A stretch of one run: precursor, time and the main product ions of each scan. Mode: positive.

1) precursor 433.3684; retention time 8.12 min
very strong: m/z 173.127	413.379	414.382	415.354	419.374	433.362
strong: m/z 93.067	111.116	119.085	139.077	149.097	159.116	161.128	163.156	193.121	197.003	207.211	245.230	246.161	283.291	342.221	366.200	385.347	389.677	390.196	396.378	398.344	413.342

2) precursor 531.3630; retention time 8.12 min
very strong: m/z 529.405	531.369
strong: m/z 133.085
medium: m/z 89.057	95.090	111.115	124.077	141.167	161.128	177.107	195.101	199.096	199.140	204.075	231.093	233.110	259.155	310.256	337.132	338.271	434.808	455.346	457.449	511.426	528.349	528.413	528.447	529.538

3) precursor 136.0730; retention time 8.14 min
very strong: m/z 136.075
medium: m/z 91.000	108.079	110.870	120.057

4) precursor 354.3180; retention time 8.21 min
very strong: m/z 331.307	354.318
strong: m/z 77.003	85.099	89.062	97.103	100.068	113.079	129.078	140.118	141.113	142.937	149.104	149.131	153.161	187.123	211.009	296.181	313.295	349.312
medium: m/z 84.054	99.059	102.991	113.137	170.979	275.812	318.250	331.349

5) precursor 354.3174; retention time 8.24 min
very strong: m/z 332.309	354.320
strong: m/z 113.081	313.287	331.305
medium: m/z 75.023	99.063	103.060	107.085	117.077	118.072	128.066	131.085	149.079	163.095	190.939	205.156	240.082	244.091	247.164	255.125	294.165	294.274	295.127	295.276	310.361	315.291	318.292

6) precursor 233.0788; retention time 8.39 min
very strong: m/z 233.077
strong: m/z 81.073	172.098
medium: m/z 87.042	97.991	101.057	109.071	117.962	124.061	133.973	148.086	151.136	163.126	172.129	172.187	173.101	173.135	174.094	175.058	176.125	204.084	205.110	216.111

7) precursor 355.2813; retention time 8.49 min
very strong: m/z 355.282
strong: m/z 313.296	331.301	332.301
medium: m/z 102.047	103.060	104.061	110.099	113.079	122.013	138.892	145.104	147.086	148.002	159.121	179.143	213.158	236.985	265.260	286.957	287.173	312.335	312.369	314.293	315.719	353.076	353.248	353.348

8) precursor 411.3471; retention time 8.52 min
very strong: m/z 411.349
medium: m/z 93.071	97.101	119.090	149.128	159.119	172.098	173.138	184.165	201.160	211.139	241.203	242.278	243.176	260.251	273.233	280.164	284.984	338.345	339.333	371.164	376.330	382.136	393.360	395.365	396.370	401.079	403.100

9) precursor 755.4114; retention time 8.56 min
very strong: m/z 365.135
strong: m/z 366.140
medium: m/z 81.033	117.092	199.166	211.164	255.151	269.137	289.124	302.213	320.763	337.110	354.317	393.212	414.276	429.786	661.928	753.549
weak: m/z 111.118	184.897	187.104	284.333	316.207	355.846	368.366	610.133	751.558	752.513

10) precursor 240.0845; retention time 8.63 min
very strong: m/z 172.097	240.083
strong: m/z 123.122	145.015	163.077	163.086	196.223
medium: m/z 105.035	117.091	124.042	127.154	155.055	158.080	164.080	199.231

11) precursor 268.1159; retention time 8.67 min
very strong: m/z 186.114	268.115
medium: m/z 81.067	87.045	97.105	100.993	101.057	109.100	172.096	172.122	173.101	186.148	187.109	207.100	211.209	212.088	235.209	244.819	249.153	250.114	251.128
weak: m/z 85.114	101.075	185.858	186.232	209.082	218.074

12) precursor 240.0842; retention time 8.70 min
very strong: m/z 96.089	105.031	158.082	172.097	180.060
strong: m/z 85.103	95.080	106.038	123.120	163.074	164.075	173.075	174.099	184.205	198.222	209.159	213.114	224.102	240.085
medium: m/z 87.058
weak: m/z 227.025

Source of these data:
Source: Homo sapiens
Mass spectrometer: maXis (Bruker Daltonics maXis series)
Preparation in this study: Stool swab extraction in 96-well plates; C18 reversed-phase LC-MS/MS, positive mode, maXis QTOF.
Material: human stool
Study: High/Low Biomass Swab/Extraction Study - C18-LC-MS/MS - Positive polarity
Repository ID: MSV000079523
